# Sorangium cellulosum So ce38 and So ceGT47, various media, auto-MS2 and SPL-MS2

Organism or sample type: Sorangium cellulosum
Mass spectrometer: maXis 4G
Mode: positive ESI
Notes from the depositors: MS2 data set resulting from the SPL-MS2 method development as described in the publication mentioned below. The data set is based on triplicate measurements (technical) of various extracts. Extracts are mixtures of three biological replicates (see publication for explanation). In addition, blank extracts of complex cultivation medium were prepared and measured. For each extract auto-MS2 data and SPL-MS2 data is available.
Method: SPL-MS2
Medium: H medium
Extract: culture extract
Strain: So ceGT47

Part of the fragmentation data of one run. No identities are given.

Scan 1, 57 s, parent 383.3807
**20-100%** 175.119, 183.113, 209.091, 240.145, 251.112, 255.145, 268.140, 286.151
**5-20%** 158.092, 241.146, 257.162, 269.142, 325.190, 368.194

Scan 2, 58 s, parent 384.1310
**20-100%** 183.112, 209.093, 240.145, 251.114, 255.144, 268.140, 286.150, 368.191
**5-20%** 158.092, 175.120, 223.120, 257.161, 269.141, 324.157

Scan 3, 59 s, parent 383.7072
**20-100%** 209.092, 240.146, 251.113, 268.140, 286.151
**5-20%** 223.120, 226.119, 241.145, 255.145, 269.144, 287.154, 324.156, 349.151, 366.175

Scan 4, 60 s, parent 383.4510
**20-100%** 209.093, 240.146, 251.114, 268.141, 286.151
**5-20%** 181.098, 206.093, 208.108, 223.119, 226.119, 255.146, 269.144, 287.152, 324.156

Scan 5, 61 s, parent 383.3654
**20-100%** 209.093, 240.146, 251.113, 268.140, 286.151
**5-20%** 181.098, 223.118, 226.120, 227.103, 255.145, 269.145, 287.153, 324.154, 349.150

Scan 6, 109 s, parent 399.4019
**20-100%** 158.092, 175.120, 197.129, 271.176, 304.177, 382.208
**5-20%** 198.132, 225.123, 270.192, 285.136, 305.179, 311.207, 357.214, 371.228

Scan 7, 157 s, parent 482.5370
**20-100%** 173.093, 270.145, 271.148
**5-20%** 185.165, 284.160
**0-5%** 174.096, 213.160

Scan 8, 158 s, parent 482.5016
**20-100%** 173.093, 270.145, 271.147
**5-20%** 185.165, 213.160, 284.161, 366.196
**0-5%** 285.165, 345.200, 366.702

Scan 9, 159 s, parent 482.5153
**20-100%** 270.145
**5-20%** 173.092, 185.165, 271.147
**0-5%** 262.119, 284.160

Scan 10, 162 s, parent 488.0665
**20-100%** 183.148, 201.124, 212.139, 229.120, 237.135, 240.098, 255.145, 272.172, 359.721, 368.232, 407.165, 460.247, 464.207, 482.306

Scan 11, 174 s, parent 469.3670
**20-100%** 183.113, 197.129, 211.107, 225.122, 228.172, 244.166, 246.181, 247.184, 260.197
**5-20%** 213.160, 242.186, 270.149, 338.166, 452.286

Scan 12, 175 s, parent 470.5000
**20-100%** 147.113, 183.115, 197.130, 225.125, 244.129, 246.182, 260.197, 332.694, 413.713, 414.221, 414.732, 423.747
**5-20%** 198.136, 392.142

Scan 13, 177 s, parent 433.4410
**20-100%** 286.151
**5-20%** 209.092, 240.145, 251.114, 268.141, 269.125, 287.153, 305.161
**0-5%** 166.087, 223.119

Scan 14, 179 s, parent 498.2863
**20-100%** 175.120, 197.129, 257.161, 496.286
**5-20%** 158.093, 225.124, 255.145, 258.165, 271.177, 272.171, 274.187, 296.198, 324.192, 456.280

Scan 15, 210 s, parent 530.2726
**20-100%** 255.145, 530.271
**5-20%** 231.113, 256.147, 272.172
**0-5%** 175.119, 210.124, 211.144, 212.141, 213.124, 230.150, 270.150, 488.249

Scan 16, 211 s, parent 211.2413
**20-100%** 154.074, 183.150, 194.118
**5-20%** 153.066, 155.154, 184.154

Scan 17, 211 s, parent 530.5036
**20-100%** 231.112, 255.145, 321.155
**5-20%** 244.130, 256.148, 272.170, 304.149, 319.077, 386.161, 412.255, 414.698, 424.235, 428.222, 488.248

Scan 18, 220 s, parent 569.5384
**20-100%** 211.145, 255.146, 270.124
**5-20%** 175.121, 230.150, 254.000, 256.148, 264.055, 270.145, 272.172, 298.119, 343.207, 356.065, 490.276

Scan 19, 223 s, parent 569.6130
**20-100%** 255.145
**5-20%** 175.119, 212.140, 230.150, 256.149, 270.124, 272.171, 298.118

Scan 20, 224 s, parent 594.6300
**20-100%** 185.166, 213.161, 235.144, 263.140, 376.222, 569.282
**5-20%** 219.135, 236.147, 264.143, 364.185, 377.228, 382.196, 475.290, 570.287

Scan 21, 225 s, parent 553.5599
**20-100%** 231.113, 277.119, 277.155
**5-20%** 166.087, 232.116, 249.160, 259.108, 278.121, 278.157

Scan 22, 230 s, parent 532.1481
**20-100%** 240.145, 251.114, 265.154, 268.140, 274.140, 286.150, 339.215, 350.183, 383.201, 385.219, 386.219, 500.762, 530.271
**5-20%** 501.261

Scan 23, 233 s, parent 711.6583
**20-100%** 217.135, 245.128, 249.098, 344.196, 346.150, 463.254, 464.256, 465.223, 493.219, 494.218, 564.290, 592.286, 593.287
**5-20%** 247.145

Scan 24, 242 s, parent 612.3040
**20-100%** 253.130, 610.297
**5-20%** 235.119, 254.133, 612.304
**0-5%** 245.130, 270.146

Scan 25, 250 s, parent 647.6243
**20-100%** 241.083, 260.197, 360.156, 388.149, 407.264
**5-20%** 233.165, 242.185, 261.199, 270.144, 313.155, 389.154, 408.268, 473.239, 534.240

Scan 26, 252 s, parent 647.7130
**20-100%** 260.198, 360.155, 388.149, 407.265
**5-20%** 233.165, 241.082, 247.145, 270.145, 274.140, 389.153, 473.236, 571.753, 629.329, 645.339

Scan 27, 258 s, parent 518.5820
**20-100%** 231.113, 260.197, 261.200
**5-20%** 147.114, 232.116, 233.166, 242.187, 259.108, 344.197, 372.193, 407.263
**0-5%** 270.183, 272.174, 372.231

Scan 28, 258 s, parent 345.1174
**20-100%** 223.108, 279.144, 297.155, 326.182, 336.165
**5-20%** 183.115, 184.117, 186.125, 220.140, 225.135, 260.196, 271.213, 281.160, 337.164

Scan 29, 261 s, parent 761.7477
**20-100%** 244.127, 341.179, 429.175, 758.351, 758.417, 759.358

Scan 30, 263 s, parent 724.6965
**20-100%** 201.122, 245.129, 348.166, 355.200, 365.192, 428.216, 445.218, 491.801, 516.289, 539.776, 540.283, 545.271, 632.340, 666.339

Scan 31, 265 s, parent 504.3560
**20-100%** 173.093, 245.093, 260.197, 320.161
**5-20%** 185.128, 203.082, 211.143, 217.135, 223.107, 245.131, 246.096, 286.141, 337.158, 392.217

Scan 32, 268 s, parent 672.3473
**20-100%** 672.345
**5-20%** 244.131, 245.130, 269.159, 270.143, 326.170, 385.149, 407.227, 457.262, 465.280, 599.340, 669.342, 670.315
**0-5%** 263.138

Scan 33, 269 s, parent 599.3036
**20-100%** 369.176, 370.179, 397.171, 597.370
**5-20%** 201.126, 203.140, 244.128, 284.087, 351.165, 353.254, 398.173, 482.258, 483.263, 510.256

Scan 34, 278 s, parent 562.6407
**20-100%** 187.108, 229.119, 334.176
**5-20%** 188.111, 201.124, 211.147, 217.134, 230.119, 235.108, 245.129, 326.172, 335.178, 376.185, 560.306

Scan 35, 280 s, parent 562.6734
**20-100%** 187.109, 229.118, 334.174
**5-20%** 188.111, 201.124, 217.134, 230.121, 245.129, 330.179, 335.178, 376.185, 388.147, 398.188, 493.766

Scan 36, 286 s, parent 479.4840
**20-100%** 235.108, 263.103
**5-20%** 217.095, 217.155, 218.159, 233.164, 236.110, 261.162, 263.141, 264.106, 317.148
**0-5%** 227.101, 267.133, 362.169

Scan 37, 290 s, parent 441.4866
**20-100%** 169.134, 183.150, 197.129, 211.145, 229.155, 230.158, 245.187, 328.222, 342.238
**5-20%** 184.152, 185.165, 231.169, 310.215, 343.240

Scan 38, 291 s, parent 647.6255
**20-100%** 249.160, 260.160, 388.186, 473.275, 501.269
**5-20%** 147.079, 250.163, 261.163, 277.155, 360.190, 389.188, 423.222, 474.277, 644.354

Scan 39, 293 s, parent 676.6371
**20-100%** 223.108, 341.109, 426.197, 427.199, 454.192
**5-20%** 258.146, 313.113, 342.111, 408.186, 455.193
**0-5%** 428.201, 601.257

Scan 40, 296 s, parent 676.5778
**20-100%** 341.108, 426.197, 427.199, 454.192
**5-20%** 223.108, 244.166, 261.158, 284.087, 302.150, 313.115, 342.113, 408.187, 455.194, 565.285

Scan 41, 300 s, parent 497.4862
**20-100%** 217.134, 235.108, 245.129, 253.119
**5-20%** 166.086, 207.113, 213.122, 218.138, 246.133, 254.122, 332.160, 382.176, 400.186
**0-5%** 480.229

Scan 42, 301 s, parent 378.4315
**20-100%** 219.150
**5-20%** 220.153, 231.170, 247.145, 279.168

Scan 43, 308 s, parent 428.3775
**20-100%** 235.108
**5-20%** 189.102, 218.082, 236.111
**0-5%** 166.086, 245.091, 263.102

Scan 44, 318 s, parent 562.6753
**20-100%** 235.108, 300.192, 301.196
**5-20%** 169.097, 203.140, 236.110, 247.111, 263.103, 304.134, 360.153
**0-5%** 272.157

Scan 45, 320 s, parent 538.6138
**20-100%** 233.129, 249.161, 261.124, 310.212
**5-20%** 183.148, 197.128, 211.145, 215.139, 229.154, 234.132, 262.126, 277.155, 279.170, 423.296

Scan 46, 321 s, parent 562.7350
**20-100%** 235.108, 300.192
**5-20%** 169.097, 203.140, 236.111, 245.130, 247.112, 263.102, 301.194, 360.154
**0-5%** 496.227

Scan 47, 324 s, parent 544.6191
**20-100%** 173.093, 320.161
**5-20%** 174.096, 197.129, 225.123, 245.131, 321.165, 372.192
**0-5%** 217.135, 396.911, 437.231

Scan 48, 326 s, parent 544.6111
**20-100%** 173.092, 197.129, 320.159
**5-20%** 174.097, 217.135, 225.126, 229.153, 245.129, 261.126, 300.167, 322.165, 357.205, 372.191, 495.253

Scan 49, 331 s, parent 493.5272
**20-100%** 231.171, 235.108, 263.103
**5-20%** 187.143, 217.135, 236.110, 264.104, 272.168
**0-5%** 215.137, 217.096, 245.095, 279.171, 317.151, 362.170

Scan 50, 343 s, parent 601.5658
**20-100%** 217.134, 245.129, 278.113, 279.171, 295.140, 323.134, 376.222
**5-20%** 226.086, 324.138, 377.225, 385.150, 425.183, 442.208, 470.204

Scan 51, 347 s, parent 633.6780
**20-100%** 217.134, 245.129, 350.170
**5-20%** 211.144, 253.118, 284.197, 332.160, 351.172
**0-5%** 268.167, 381.248, 390.178, 463.254, 500.321

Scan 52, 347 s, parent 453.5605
**20-100%** 227.178
**5-20%** 199.181, 228.180

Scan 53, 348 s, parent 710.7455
**20-100%** 351.202, 379.197, 464.286, 465.288, 492.281, 493.284, 591.348
**5-20%** 227.176, 240.170, 268.165, 380.200, 429.270, 563.354, 592.352

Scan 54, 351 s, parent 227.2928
**20-100%** 154.160, 199.181
**5-20%** 155.166, 182.154, 184.121, 200.188, 209.165

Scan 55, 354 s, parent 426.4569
**20-100%** 233.165, 234.167, 267.148, 279.170
**5-20%** 188.071, 197.130, 205.095, 261.159, 268.154, 269.152, 280.174, 295.143, 384.155

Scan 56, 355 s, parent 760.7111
**20-100%** 362.170, 461.237, 465.208, 482.235, 483.237, 613.331
**5-20%** 187.108, 261.160, 279.171, 322.187, 324.189, 363.173, 595.320, 614.335

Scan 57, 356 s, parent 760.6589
**20-100%** 187.108, 362.170, 363.174, 461.238, 462.241, 465.207, 482.234
**5-20%** 215.103, 317.148, 322.189, 350.183, 483.236, 595.318, 720.384

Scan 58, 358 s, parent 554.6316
**20-100%** 183.149, 211.145, 342.238
**5-20%** 185.166, 213.160, 229.155, 245.187, 324.228, 343.241
**0-5%** 300.191, 328.221

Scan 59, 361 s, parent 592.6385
**20-100%** 235.108, 263.102, 362.171
**5-20%** 171.149, 199.145, 229.154, 231.171, 236.108, 264.108, 317.149, 363.174, 433.244, 461.237, 507.286

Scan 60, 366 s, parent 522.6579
**20-100%** 263.139
**5-20%** 233.165, 264.142, 326.182, 343.208, 456.291
**0-5%** 261.160

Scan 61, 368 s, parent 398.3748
**20-100%** 172.097, 215.107, 278.139
**5-20%** 187.112, 202.084, 204.103, 205.109, 216.109, 233.116, 242.118, 260.127, 261.112, 279.142, 292.117

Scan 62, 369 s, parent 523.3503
**20-100%** 263.139
**5-20%** 233.165, 261.160, 264.142

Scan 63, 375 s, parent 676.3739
**20-100%** 300.192, 447.259
**5-20%** 169.097, 229.119, 245.129, 301.195, 376.186, 388.149, 448.261
**0-5%** 473.238, 544.273

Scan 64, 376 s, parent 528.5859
**20-100%** 159.093, 170.061, 183.149, 211.144, 239.118, 245.186, 256.145, 257.129, 284.139, 342.238, 343.242, 352.201, 397.222, 511.289

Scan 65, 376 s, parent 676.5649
**20-100%** 300.191, 447.258
**5-20%** 169.098, 203.139, 229.119, 301.194, 332.123, 376.186, 388.149, 448.262, 473.239
**0-5%** 245.129, 330.181

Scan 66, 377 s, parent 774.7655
**20-100%** 229.119, 376.187, 377.189, 475.255, 476.257, 588.338
**5-20%** 187.108, 247.144, 300.191, 447.259, 589.341

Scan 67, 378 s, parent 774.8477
**20-100%** 229.119, 376.187, 475.255, 476.257, 588.338
**5-20%** 187.108, 247.144, 300.191, 377.189, 447.258, 589.340
**0-5%** 331.164, 477.258, 560.343

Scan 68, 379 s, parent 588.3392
**20-100%** 295.144
**5-20%** 183.149, 197.129, 211.144, 245.130, 267.148, 268.154, 279.171, 296.148, 310.212, 324.228, 358.208, 423.295, 489.309

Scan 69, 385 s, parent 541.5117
**20-100%** 235.108, 263.103, 279.170
**5-20%** 201.126, 233.166, 236.111, 264.106, 267.148, 280.174, 295.146, 365.149, 410.171
**0-5%** 411.173, 497.752

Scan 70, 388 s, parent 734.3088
**20-100%** 245.128, 263.139, 358.208, 376.222, 377.225, 447.296, 475.290, 604.333
**5-20%** 235.145, 243.133, 261.144, 342.202, 476.294, 605.335

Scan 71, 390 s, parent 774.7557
**20-100%** 229.118, 300.192, 376.186, 377.189, 447.259, 475.254, 476.258, 560.341, 588.338
**5-20%** 187.107, 247.145, 331.166, 589.341, 735.425

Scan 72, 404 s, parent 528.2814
**20-100%** 241.191, 270.125
**5-20%** 187.086, 231.170, 242.194, 280.109, 298.119, 481.375
**0-5%** 482.384

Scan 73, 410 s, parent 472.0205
**20-100%** 219.151, 244.129, 261.160, 312.155, 340.150, 459.221
**5-20%** 227.066, 233.166, 241.190, 245.132, 247.145, 294.144, 357.211, 360.227

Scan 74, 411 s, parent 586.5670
**20-100%** 229.156
**5-20%** 169.133, 217.133, 230.158, 245.127, 322.173, 339.178, 356.160, 362.209, 376.223, 377.222

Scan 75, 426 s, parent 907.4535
**20-100%** 885.472, 907.452
**5-20%** 443.241, 487.218, 498.273, 505.263, 586.284, 587.289, 681.388, 886.474
**0-5%** 459.224, 699.368, 700.375, 887.480

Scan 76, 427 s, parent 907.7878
**20-100%** 443.239, 487.217, 586.285, 587.290, 885.473, 886.473
**5-20%** 443.738, 488.220, 503.279, 558.288, 681.390, 699.368, 836.413, 887.476

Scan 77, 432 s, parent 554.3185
**20-100%** 244.130
**5-20%** 227.104, 245.133, 302.106, 415.262, 492.252

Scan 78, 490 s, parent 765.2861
**20-100%** 236.111, 293.098, 293.132, 294.135, 311.108, 567.208, 585.222
**5-20%** 188.056, 237.114, 295.129, 380.163, 398.171, 568.215, 586.223

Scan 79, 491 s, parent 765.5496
**20-100%** 236.111, 293.098, 293.132, 294.136, 311.109, 567.210, 585.221
**5-20%** 237.115, 380.163, 398.172, 524.202, 568.214, 586.223, 603.232

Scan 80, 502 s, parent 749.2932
**20-100%** 236.111, 277.104, 293.132, 569.227
**5-20%** 216.087, 237.114, 278.105, 294.135, 295.118, 364.171, 382.180, 570.228
**0-5%** 457.170, 571.227

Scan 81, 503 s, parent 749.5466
**20-100%** 236.111, 277.103, 293.132, 569.226
**5-20%** 216.087, 237.114, 265.138, 294.134, 295.113, 364.168, 382.179, 508.208, 570.229
**0-5%** 571.233

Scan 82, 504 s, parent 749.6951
**20-100%** 236.111, 277.103, 293.132, 569.227
**5-20%** 216.087, 237.114, 278.106, 294.135, 295.114, 364.169, 382.179, 508.210, 570.228
**0-5%** 238.107

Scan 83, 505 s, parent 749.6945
**20-100%** 236.111, 277.103, 293.132, 569.226
**5-20%** 216.087, 237.114, 278.106, 294.136, 295.115, 364.166, 382.179, 383.184, 508.210, 570.229

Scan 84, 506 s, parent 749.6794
**20-100%** 236.111, 277.104, 293.132, 294.135, 382.179, 569.227
**5-20%** 216.087, 237.114, 278.107, 295.115, 364.169, 508.210, 570.227
**0-5%** 259.092

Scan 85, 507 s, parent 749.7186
**20-100%** 236.111, 277.102, 293.132, 294.135, 569.226
**5-20%** 216.089, 237.114, 238.107, 295.115, 364.169, 382.179, 383.181, 508.208, 570.228

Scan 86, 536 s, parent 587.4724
**20-100%** 236.111, 277.103, 293.132
**5-20%** 237.114, 238.106, 294.134, 569.226
**0-5%** 216.051, 295.113

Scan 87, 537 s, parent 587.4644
**20-100%** 236.111, 277.103, 293.132
**5-20%** 237.114, 265.135, 294.135, 569.225
**0-5%** 216.051, 238.109

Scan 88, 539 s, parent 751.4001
**20-100%** 751.398
**5-20%** 680.356, 729.415, 730.419
**0-5%** 302.102, 432.230, 549.250, 587.229

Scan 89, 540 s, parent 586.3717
**20-100%** 236.111, 293.098, 293.132
**5-20%** 237.114, 238.112, 259.092, 265.139, 277.103, 294.134, 567.213
**0-5%** 216.051

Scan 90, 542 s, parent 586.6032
**20-100%** 236.111, 237.113, 293.132
**5-20%** 238.106, 259.094, 265.137, 277.104, 293.099, 294.135
**0-5%** 295.127, 382.180

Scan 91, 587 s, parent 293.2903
**20-100%** 236.111
**5-20%** 152.018, 237.114, 265.135
